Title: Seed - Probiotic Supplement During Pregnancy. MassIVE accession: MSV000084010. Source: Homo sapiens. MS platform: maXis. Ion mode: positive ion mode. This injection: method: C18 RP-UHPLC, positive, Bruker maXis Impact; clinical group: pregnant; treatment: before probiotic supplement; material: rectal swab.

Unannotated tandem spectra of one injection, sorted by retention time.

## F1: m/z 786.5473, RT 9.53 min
184.076 / 1, 786.547 / 100

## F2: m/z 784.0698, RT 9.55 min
115.077 / 6, 117.094 / 11, 175.135 / 7, 184.076 / 100, 389.256 / 10, 447.301 / 15, 505.342 / 9, 563.382 / 5, 621.422 / 9, 725.845 / 6

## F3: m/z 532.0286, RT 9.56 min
174.073 / 18, 191.023 / 17, 203.096 / 12, 247.054 / 14, 275.163 / 10, 318.799 / 22, 336.806 / 15, 363.795 / 26, 426.801 / 13, 532.029 / 100

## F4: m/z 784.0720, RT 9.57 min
117.092 / 11, 184.076 / 100, 185.080 / 7, 389.257 / 9, 447.303 / 8, 503.322 / 9, 505.341 / 11, 563.380 / 9, 621.423 / 7, 679.473 / 8

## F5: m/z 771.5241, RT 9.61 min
115.076 / 6, 117.093 / 8, 175.136 / 6, 184.077 / 5, 389.257 / 7, 447.300 / 6, 505.342 / 5, 563.384 / 5, 679.470 / 5, 771.523 / 100

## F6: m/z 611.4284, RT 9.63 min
283.280 / 2, 608.336 / 4, 608.437 / 2, 608.540 / 12, 609.347 / 28, 609.541 / 4, 611.429 / 100

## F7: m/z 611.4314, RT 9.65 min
266.998 / 2, 337.107 / 1, 607.527 / 1, 608.335 / 8, 608.536 / 10, 609.255 / 3, 609.347 / 73, 609.536 / 4, 611.430 / 100

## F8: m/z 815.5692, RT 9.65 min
184.075 / 2, 216.927 / 1, 337.108 / 1, 365.138 / 1, 617.525 / 1, 795.557 / 1, 813.637 / 1, 815.568 / 100

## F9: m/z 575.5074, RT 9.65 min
233.083 / 3, 264.274 / 4, 337.105 / 6, 573.422 / 4, 575.506 / 100

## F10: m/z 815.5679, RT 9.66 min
563.380 / 1, 617.513 / 1, 813.615 / 1, 815.569 / 100

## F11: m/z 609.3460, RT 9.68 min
115.966 / 4, 607.330 / 35, 607.453 / 5, 607.533 / 77, 609.346 / 100

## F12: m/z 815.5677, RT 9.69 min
814.559 / 6, 815.061 / 6, 815.568 / 100

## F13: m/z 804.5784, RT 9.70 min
117.092 / 89, 175.136 / 73, 389.256 / 88, 447.298 / 100, 505.339 / 92, 563.382 / 74, 621.423 / 70, 679.469 / 69, 737.516 / 50, 795.552 / 46

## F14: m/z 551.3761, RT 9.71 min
174.073 / 5, 175.071 / 4, 191.023 / 5, 203.092 / 4, 249.062 / 3, 307.114 / 3, 309.281 / 11, 549.417 / 4, 549.490 / 25, 551.375 / 100

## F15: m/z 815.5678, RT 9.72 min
814.560 / 9, 815.063 / 8, 815.568 / 100

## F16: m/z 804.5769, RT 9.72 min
117.093 / 92, 175.135 / 67, 186.126 / 44, 389.255 / 100, 447.297 / 97, 505.340 / 88, 563.383 / 84, 621.427 / 69, 679.469 / 69, 737.510 / 53

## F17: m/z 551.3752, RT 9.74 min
175.073 / 2, 189.008 / 2, 191.022 / 4, 247.047 / 2, 249.068 / 3, 309.283 / 2, 481.232 / 2, 505.342 / 3, 549.493 / 14, 551.374 / 100

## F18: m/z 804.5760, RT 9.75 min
115.077 / 41, 117.093 / 85, 175.136 / 61, 389.255 / 88, 447.297 / 100, 505.339 / 87, 563.383 / 83, 621.423 / 81, 679.466 / 58, 737.507 / 54

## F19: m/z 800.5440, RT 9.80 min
117.092 / 21, 175.135 / 17, 389.256 / 22, 447.297 / 24, 505.338 / 20, 563.386 / 19, 621.425 / 17, 797.659 / 36, 798.658 / 23, 800.544 / 100

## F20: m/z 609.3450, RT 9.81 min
283.268 / 3, 355.071 / 3, 606.434 / 2, 607.330 / 38, 607.451 / 4, 607.532 / 38, 609.346 / 100

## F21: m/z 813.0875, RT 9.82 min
157.106 / 67, 175.137 / 46, 505.344 / 93, 563.380 / 89, 621.430 / 65, 643.528 / 100, 644.542 / 82, 679.455 / 73, 680.479 / 53, 737.507 / 62

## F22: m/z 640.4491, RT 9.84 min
337.107 / 4, 637.482 / 2, 637.540 / 3, 638.544 / 3, 640.452 / 100

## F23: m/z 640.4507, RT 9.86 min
184.888 / 2, 283.272 / 1, 355.073 / 1, 637.465 / 2, 637.532 / 3, 638.443 / 2, 638.554 / 2, 640.451 / 100

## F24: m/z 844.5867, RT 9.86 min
145.050 / 1, 337.113 / 1, 338.110 / 1, 447.298 / 1, 815.568 / 1, 816.094 / 1, 816.560 / 1, 841.680 / 4, 842.680 / 2, 844.589 / 100

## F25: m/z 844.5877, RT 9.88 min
337.107 / 1, 563.386 / 1, 841.680 / 2, 842.684 / 1, 844.589 / 100

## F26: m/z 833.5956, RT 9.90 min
117.093 / 91, 175.134 / 98, 389.256 / 72, 447.295 / 99, 505.343 / 100, 563.384 / 82, 621.424 / 80, 679.464 / 94, 737.508 / 78, 795.552 / 61

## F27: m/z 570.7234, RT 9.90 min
191.023 / 3, 563.370 / 3, 567.405 / 2, 570.723 / 100

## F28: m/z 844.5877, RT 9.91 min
841.672 / 1, 842.687 / 1, 844.588 / 100

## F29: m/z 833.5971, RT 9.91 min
115.077 / 45, 117.093 / 71, 175.136 / 65, 389.255 / 77, 447.296 / 100, 505.342 / 81, 563.384 / 74, 621.423 / 74, 679.467 / 74, 737.509 / 58

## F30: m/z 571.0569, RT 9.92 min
191.022 / 2, 203.093 / 2, 232.111 / 1, 249.066 / 2, 371.246 / 2, 389.258 / 1, 505.347 / 2, 569.336 / 1, 569.484 / 2, 571.056 / 100

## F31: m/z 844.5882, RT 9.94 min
841.683 / 1, 844.588 / 100

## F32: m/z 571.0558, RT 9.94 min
175.076 / 1, 203.096 / 2, 247.051 / 2, 249.067 / 2, 251.060 / 1, 307.109 / 1, 337.111 / 1, 365.158 / 1, 569.036 / 1, 571.056 / 100

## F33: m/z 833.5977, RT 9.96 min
117.092 / 76, 175.135 / 67, 389.255 / 81, 447.297 / 100, 505.339 / 80, 563.381 / 82, 621.424 / 77, 679.467 / 72, 737.508 / 56, 795.554 / 42

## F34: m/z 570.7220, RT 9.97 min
174.073 / 2, 203.096 / 1, 232.115 / 1, 249.068 / 2, 251.065 / 1, 307.109 / 1, 331.211 / 1, 447.293 / 1, 563.377 / 1, 570.721 / 100

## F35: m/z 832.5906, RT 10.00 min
117.093 / 61, 175.135 / 50, 389.255 / 61, 447.297 / 76, 505.339 / 68, 563.382 / 62, 621.423 / 55, 679.466 / 51, 829.565 / 88, 830.066 / 100

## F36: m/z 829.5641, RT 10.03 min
117.092 / 16, 175.135 / 16, 389.254 / 22, 447.297 / 27, 505.338 / 25, 563.381 / 20, 621.426 / 19, 679.468 / 18, 737.511 / 21, 829.564 / 100

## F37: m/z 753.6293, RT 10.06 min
184.078 / 2, 401.233 / 1, 411.373 / 1, 669.466 / 1, 751.521 / 2, 753.627 / 100

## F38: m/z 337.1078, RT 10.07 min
93.071 / 6, 335.174 / 5, 337.107 / 100

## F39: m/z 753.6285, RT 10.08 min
184.076 / 3, 190.905 / 1, 669.464 / 2, 669.987 / 1, 751.511 / 2, 751.611 / 2, 753.629 / 100

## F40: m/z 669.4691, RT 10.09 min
341.025 / 2, 365.140 / 2, 666.581 / 4, 669.471 / 100

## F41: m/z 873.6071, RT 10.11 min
117.093 / 1, 206.146 / 1, 233.175 / 1, 365.133 / 1, 844.581 / 1, 845.070 / 1, 845.596 / 1, 871.595 / 1, 872.090 / 1, 873.607 / 100

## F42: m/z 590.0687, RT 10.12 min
174.074 / 1, 177.129 / 2, 247.050 / 1, 249.062 / 3, 251.068 / 1, 307.107 / 2, 365.145 / 2, 447.291 / 1, 563.387 / 2, 590.068 / 100

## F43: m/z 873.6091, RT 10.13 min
447.300 / 1, 679.461 / 1, 871.615 / 1, 872.085 / 1, 873.607 / 100

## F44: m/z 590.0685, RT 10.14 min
117.961 / 2, 155.077 / 1, 174.074 / 1, 233.113 / 1, 247.051 / 1, 249.070 / 1, 261.134 / 1, 365.135 / 1, 539.272 / 1, 590.068 / 100

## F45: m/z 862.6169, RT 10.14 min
117.092 / 100, 175.134 / 70, 389.254 / 65, 447.296 / 81, 505.337 / 68, 563.382 / 75, 621.424 / 60, 679.465 / 65, 737.510 / 57, 795.553 / 52

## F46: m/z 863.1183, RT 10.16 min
115.077 / 56, 117.092 / 88, 175.135 / 84, 389.256 / 89, 447.296 / 97, 505.338 / 86, 563.382 / 85, 621.425 / 88, 679.464 / 100, 737.508 / 62

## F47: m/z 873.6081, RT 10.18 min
872.601 / 11, 873.102 / 11, 873.608 / 100, 873.957 / 1

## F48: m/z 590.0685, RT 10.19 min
174.075 / 1, 175.071 / 1, 232.115 / 1, 247.051 / 1, 249.064 / 2, 261.139 / 1, 307.105 / 1, 447.305 / 1, 505.343 / 1, 590.068 / 100

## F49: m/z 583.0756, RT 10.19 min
117.092 / 41, 331.212 / 39, 380.248 / 70, 389.253 / 78, 409.270 / 70, 438.292 / 66, 447.295 / 100, 467.313 / 63, 505.341 / 50, 563.379 / 39

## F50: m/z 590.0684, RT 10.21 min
174.074 / 2, 175.073 / 1, 203.094 / 1, 247.051 / 1, 249.067 / 1, 307.109 / 1, 389.255 / 1, 539.278 / 1, 563.382 / 1, 590.069 / 100

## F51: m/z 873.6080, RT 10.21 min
679.464 / 1, 873.608 / 100

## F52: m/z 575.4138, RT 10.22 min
87.046 / 55, 108.087 / 70, 117.092 / 100, 137.108 / 43, 175.134 / 81, 389.253 / 76, 447.296 / 88, 505.338 / 59, 563.380 / 51, 575.416 / 38

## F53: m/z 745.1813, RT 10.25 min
117.093 / 2, 174.079 / 2, 184.078 / 5, 190.904 / 2, 311.299 / 3, 679.465 / 2, 743.518 / 2, 743.566 / 2, 745.182 / 100

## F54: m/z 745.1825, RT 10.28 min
184.076 / 4, 190.908 / 2, 203.095 / 2, 301.065 / 2, 311.295 / 2, 321.245 / 2, 337.106 / 2, 745.181 / 100

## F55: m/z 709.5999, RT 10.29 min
135.118 / 1, 190.906 / 1, 312.295 / 1, 365.137 / 25, 366.142 / 4, 367.148 / 1, 706.491 / 1, 707.183 / 4, 707.490 / 2, 709.600 / 100

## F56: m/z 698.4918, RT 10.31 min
184.077 / 3, 190.903 / 2, 337.274 / 3, 365.138 / 5, 561.516 / 3, 696.607 / 3, 698.492 / 100

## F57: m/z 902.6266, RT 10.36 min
115.076 / 1, 117.090 / 1, 175.135 / 1, 389.256 / 1, 447.295 / 1, 621.428 / 1, 622.423 / 1, 795.556 / 1, 900.602 / 1, 902.628 / 100

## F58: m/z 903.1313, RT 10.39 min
679.464 / 1, 737.504 / 1, 901.621 / 15, 903.130 / 100

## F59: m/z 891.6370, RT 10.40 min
117.092 / 100, 175.135 / 65, 389.254 / 84, 447.295 / 88, 505.337 / 95, 563.381 / 84, 621.423 / 83, 679.467 / 84, 737.506 / 67, 888.108 / 66

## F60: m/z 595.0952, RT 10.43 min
87.046 / 53, 108.087 / 100, 117.092 / 97, 137.107 / 44, 157.124 / 44, 166.130 / 49, 175.135 / 81, 389.255 / 71, 447.297 / 81, 505.338 / 74

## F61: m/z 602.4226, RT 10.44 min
117.092 / 58, 175.134 / 43, 380.248 / 72, 389.254 / 73, 409.270 / 100, 438.289 / 83, 438.791 / 46, 447.297 / 99, 467.311 / 71, 505.339 / 54

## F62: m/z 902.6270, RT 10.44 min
117.090 / 1, 621.425 / 1, 679.468 / 1, 737.508 / 1, 902.628 / 100

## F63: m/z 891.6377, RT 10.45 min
117.092 / 95, 175.135 / 79, 389.253 / 97, 447.295 / 100, 505.339 / 89, 563.380 / 84, 621.423 / 87, 679.465 / 94, 737.508 / 83, 888.108 / 64

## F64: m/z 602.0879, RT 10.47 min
117.092 / 51, 313.203 / 40, 380.249 / 71, 389.252 / 79, 409.269 / 80, 438.291 / 76, 447.296 / 100, 467.312 / 60, 467.813 / 41, 505.336 / 53

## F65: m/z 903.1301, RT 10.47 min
175.134 / 1, 447.294 / 1, 901.622 / 4, 903.130 / 100

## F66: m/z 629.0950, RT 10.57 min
115.962 / 3, 174.073 / 2, 175.070 / 2, 189.011 / 2, 223.068 / 3, 317.172 / 2, 355.074 / 3, 505.338 / 2, 627.458 / 2, 629.097 / 100

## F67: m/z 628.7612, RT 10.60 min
174.073 / 2, 203.095 / 1, 232.117 / 1, 249.064 / 1, 307.112 / 1, 438.797 / 1, 505.334 / 2, 539.281 / 1, 621.419 / 1, 628.762 / 100

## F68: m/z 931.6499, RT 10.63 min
115.965 / 1, 389.249 / 1, 505.337 / 1, 563.390 / 1, 621.428 / 1, 679.460 / 1, 680.470 / 1, 737.503 / 1, 929.637 / 1, 931.648 / 100

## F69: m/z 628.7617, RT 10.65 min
174.073 / 1, 175.071 / 1, 191.025 / 1, 203.096 / 1, 204.091 / 1, 261.139 / 1, 447.295 / 1, 563.378 / 1, 621.423 / 2, 628.763 / 100

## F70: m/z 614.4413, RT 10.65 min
87.045 / 56, 99.081 / 52, 108.087 / 85, 117.092 / 100, 157.123 / 50, 175.134 / 75, 389.252 / 58, 447.297 / 75, 505.340 / 56, 563.378 / 47

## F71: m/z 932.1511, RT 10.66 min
99.080 / 1, 117.090 / 1, 175.135 / 1, 337.107 / 1, 447.289 / 1, 621.423 / 1, 679.471 / 1, 737.505 / 1, 930.639 / 11, 932.149 / 100

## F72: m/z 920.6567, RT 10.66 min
117.092 / 100, 175.134 / 78, 389.254 / 62, 447.294 / 85, 563.379 / 62, 621.419 / 62, 679.462 / 76, 737.507 / 74, 917.129 / 82, 917.628 / 65

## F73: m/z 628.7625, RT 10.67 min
117.093 / 1, 174.074 / 2, 191.021 / 1, 203.094 / 1, 232.115 / 1, 447.298 / 1, 505.338 / 1, 563.379 / 1, 621.426 / 1, 628.762 / 100

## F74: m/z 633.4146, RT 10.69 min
247.048 / 19, 249.066 / 17, 423.190 / 18, 447.292 / 17, 505.338 / 21, 621.425 / 18, 629.430 / 17, 629.764 / 55, 630.098 / 100, 630.434 / 49

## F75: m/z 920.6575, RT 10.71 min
117.092 / 83, 175.134 / 100, 389.253 / 74, 447.295 / 85, 505.337 / 66, 563.382 / 59, 621.419 / 70, 679.466 / 72, 737.510 / 72, 795.546 / 67

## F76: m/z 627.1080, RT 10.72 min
174.074 / 18, 203.096 / 17, 232.115 / 14, 389.252 / 8, 447.296 / 11, 542.012 / 10, 621.425 / 8, 623.032 / 13, 624.037 / 100, 625.045 / 12

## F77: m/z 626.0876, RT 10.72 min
174.074 / 2, 477.993 / 2, 478.996 / 3, 540.010 / 3, 541.012 / 10, 542.014 / 2, 559.023 / 3, 622.033 / 8, 623.035 / 100, 624.038 / 20

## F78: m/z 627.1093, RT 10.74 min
174.075 / 17, 203.094 / 11, 232.116 / 9, 249.065 / 7, 261.137 / 8, 505.340 / 10, 542.015 / 10, 623.040 / 9, 624.037 / 100, 625.041 / 22

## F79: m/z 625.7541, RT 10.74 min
393.972 / 4, 475.997 / 4, 477.992 / 5, 478.995 / 4, 540.009 / 12, 541.013 / 8, 558.019 / 4, 622.032 / 66, 623.035 / 100, 624.038 / 16

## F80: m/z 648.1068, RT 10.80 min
115.966 / 4, 117.095 / 5, 117.960 / 4, 232.116 / 4, 337.107 / 79, 338.112 / 13, 351.229 / 4, 630.621 / 5, 631.627 / 3, 648.108 / 100

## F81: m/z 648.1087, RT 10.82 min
115.076 / 2, 203.093 / 3, 284.296 / 2, 290.160 / 3, 311.298 / 3, 312.300 / 2, 337.107 / 50, 338.109 / 8, 630.620 / 7, 648.108 / 100

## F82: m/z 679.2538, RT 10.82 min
117.961 / 3, 243.105 / 3, 337.107 / 44, 338.113 / 11, 339.116 / 4, 365.138 / 100, 366.142 / 22, 367.144 / 4, 677.459 / 5, 677.578 / 7

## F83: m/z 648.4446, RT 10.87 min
115.965 / 1, 249.063 / 1, 337.107 / 23, 338.108 / 3, 389.252 / 2, 447.302 / 1, 467.309 / 1, 505.332 / 1, 621.416 / 1, 648.445 / 100

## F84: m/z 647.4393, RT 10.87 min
174.072 / 11, 203.094 / 6, 232.113 / 9, 249.063 / 7, 261.136 / 5, 337.108 / 55, 338.111 / 6, 539.275 / 5, 621.426 / 5, 647.437 / 100

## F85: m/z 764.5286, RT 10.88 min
115.964 / 5, 117.960 / 6, 157.106 / 3, 290.153 / 4, 337.106 / 5, 467.311 / 3, 525.366 / 4, 554.864 / 3, 737.497 / 4, 764.525 / 100

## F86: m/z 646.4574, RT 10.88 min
155.077 / 23, 174.072 / 33, 203.095 / 48, 232.113 / 31, 337.105 / 100, 409.272 / 20, 438.289 / 21, 505.339 / 22, 563.382 / 24, 621.428 / 21

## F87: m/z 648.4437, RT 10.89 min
117.092 / 1, 174.073 / 1, 337.107 / 12, 338.112 / 2, 389.255 / 1, 438.288 / 1, 447.297 / 1, 563.381 / 1, 621.426 / 1, 648.443 / 100

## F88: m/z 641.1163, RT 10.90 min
117.092 / 49, 175.135 / 52, 389.254 / 61, 409.271 / 95, 438.289 / 100, 447.296 / 80, 467.313 / 65, 496.332 / 73, 638.096 / 66, 638.426 / 64

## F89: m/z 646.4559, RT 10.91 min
174.074 / 47, 175.132 / 25, 186.126 / 25, 203.094 / 53, 337.109 / 100, 447.296 / 40, 467.310 / 27, 496.331 / 26, 505.336 / 32, 621.424 / 31

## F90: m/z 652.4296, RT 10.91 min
247.050 / 7, 249.063 / 6, 337.107 / 84, 338.111 / 15, 621.420 / 6, 648.439 / 12, 648.778 / 75, 649.113 / 100, 649.449 / 59, 649.781 / 13

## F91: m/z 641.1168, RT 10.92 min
117.091 / 47, 380.248 / 66, 389.253 / 76, 409.269 / 97, 438.290 / 100, 438.794 / 45, 447.295 / 86, 467.310 / 87, 525.354 / 48, 638.092 / 48

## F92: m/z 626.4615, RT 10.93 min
117.093 / 5, 175.134 / 3, 477.996 / 2, 478.994 / 3, 540.008 / 2, 541.014 / 11, 559.024 / 4, 623.035 / 100, 623.554 / 3, 624.036 / 28

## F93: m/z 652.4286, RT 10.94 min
337.108 / 48, 338.110 / 8, 563.377 / 6, 621.421 / 7, 648.443 / 12, 648.777 / 60, 649.112 / 100, 649.448 / 49, 649.778 / 15, 650.113 / 6

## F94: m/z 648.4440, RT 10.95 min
174.074 / 1, 337.107 / 6, 338.109 / 1, 389.251 / 1, 409.273 / 1, 447.295 / 1, 505.335 / 1, 563.378 / 1, 621.419 / 1, 648.444 / 100

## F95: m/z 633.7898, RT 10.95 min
108.087 / 92, 115.076 / 45, 117.092 / 100, 157.124 / 56, 175.134 / 59, 233.176 / 50, 389.255 / 44, 447.294 / 60, 505.336 / 75, 563.380 / 41

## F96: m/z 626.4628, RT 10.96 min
117.092 / 4, 175.135 / 3, 476.998 / 3, 478.993 / 4, 541.011 / 11, 559.024 / 4, 622.032 / 3, 623.035 / 100, 623.558 / 3, 624.036 / 23

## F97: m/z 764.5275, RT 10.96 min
115.963 / 2, 117.960 / 5, 174.075 / 2, 365.144 / 3, 438.292 / 2, 525.361 / 2, 648.104 / 3, 648.779 / 2, 738.516 / 2, 764.528 / 100

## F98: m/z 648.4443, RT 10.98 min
174.072 / 1, 307.104 / 1, 337.106 / 5, 389.253 / 1, 438.291 / 1, 447.296 / 1, 505.336 / 1, 563.376 / 1, 621.421 / 1, 648.444 / 100

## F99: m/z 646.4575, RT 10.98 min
117.093 / 43, 174.073 / 56, 203.093 / 62, 337.107 / 100, 389.250 / 56, 447.296 / 64, 467.311 / 44, 505.334 / 60, 563.373 / 49, 621.416 / 42

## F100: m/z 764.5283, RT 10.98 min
115.966 / 2, 117.961 / 3, 175.092 / 2, 261.143 / 1, 438.796 / 1, 447.293 / 2, 496.340 / 3, 525.354 / 2, 648.100 / 2, 764.527 / 100

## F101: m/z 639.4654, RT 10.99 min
175.134 / 47, 380.247 / 64, 389.254 / 60, 409.268 / 81, 409.771 / 52, 438.291 / 100, 447.295 / 68, 467.311 / 81, 467.814 / 49, 496.334 / 47

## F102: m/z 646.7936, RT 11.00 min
117.093 / 32, 174.073 / 36, 203.095 / 36, 232.116 / 62, 337.105 / 100, 380.249 / 43, 447.296 / 45, 505.336 / 50, 563.381 / 50, 621.423 / 51

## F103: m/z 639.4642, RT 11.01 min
117.092 / 47, 351.226 / 56, 380.248 / 72, 389.254 / 62, 409.269 / 100, 438.291 / 96, 438.793 / 51, 447.297 / 90, 467.311 / 90, 496.332 / 70

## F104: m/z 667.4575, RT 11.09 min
117.091 / 1, 233.111 / 1, 447.293 / 1, 563.384 / 1, 621.423 / 2, 648.441 / 2, 648.788 / 1, 664.471 / 2, 665.576 / 17, 667.456 / 100

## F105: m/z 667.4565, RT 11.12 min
115.964 / 1, 117.961 / 1, 365.145 / 1, 380.245 / 1, 389.252 / 1, 409.267 / 1, 648.449 / 1, 664.473 / 1, 665.573 / 8, 667.457 / 100

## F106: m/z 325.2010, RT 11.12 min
115.966 / 31, 192.873 / 17, 202.868 / 32, 215.892 / 100, 217.887 / 19, 220.872 / 28, 230.871 / 35, 233.903 / 53, 243.886 / 37, 261.898 / 19

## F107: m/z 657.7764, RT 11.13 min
351.228 / 13, 380.249 / 17, 408.264 / 13, 409.270 / 15, 438.289 / 16, 445.278 / 12, 466.301 / 12, 467.313 / 15, 496.328 / 12, 657.776 / 100

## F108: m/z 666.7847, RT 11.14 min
351.226 / 2, 365.146 / 2, 389.251 / 3, 409.274 / 2, 447.298 / 2, 496.339 / 2, 561.358 / 2, 563.376 / 2, 621.425 / 2, 666.785 / 100

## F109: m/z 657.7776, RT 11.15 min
380.248 / 16, 389.253 / 25, 409.269 / 31, 437.283 / 17, 438.285 / 21, 447.297 / 21, 467.313 / 41, 496.332 / 20, 525.351 / 19, 657.776 / 100

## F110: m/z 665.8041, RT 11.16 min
115.966 / 41, 175.135 / 32, 389.252 / 48, 409.267 / 33, 438.289 / 42, 447.295 / 47, 563.384 / 30, 603.425 / 36, 621.424 / 39, 663.469 / 100

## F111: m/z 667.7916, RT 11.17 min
621.423 / 1, 665.572 / 2, 667.791 / 100

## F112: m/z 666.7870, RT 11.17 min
331.214 / 2, 380.247 / 3, 389.251 / 3, 409.268 / 4, 438.288 / 3, 447.295 / 3, 467.310 / 4, 496.333 / 3, 663.477 / 3, 666.786 / 100

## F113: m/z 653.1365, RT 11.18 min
115.077 / 8, 117.093 / 10, 137.108 / 7, 157.122 / 6, 175.133 / 9, 337.107 / 100, 338.111 / 22, 447.294 / 7, 505.338 / 7, 621.418 / 6

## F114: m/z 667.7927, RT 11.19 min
389.256 / 1, 409.269 / 1, 665.576 / 1, 667.792 / 100

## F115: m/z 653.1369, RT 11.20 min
108.087 / 16, 117.090 / 13, 157.123 / 9, 175.134 / 15, 337.108 / 100, 338.111 / 31, 389.256 / 12, 505.343 / 13, 563.379 / 9, 621.419 / 11

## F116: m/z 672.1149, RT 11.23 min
203.094 / 3, 249.063 / 2, 667.793 / 7, 668.128 / 21, 668.461 / 100, 668.795 / 85, 669.131 / 41, 669.463 / 10, 669.799 / 4, 672.114 / 9

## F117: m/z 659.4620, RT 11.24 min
117.093 / 41, 380.250 / 71, 389.253 / 56, 409.271 / 100, 438.291 / 81, 447.295 / 56, 467.311 / 79, 467.813 / 42, 496.332 / 54, 525.355 / 44

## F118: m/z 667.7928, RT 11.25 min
666.789 / 2, 667.122 / 2, 667.458 / 88, 667.793 / 100, 668.127 / 64
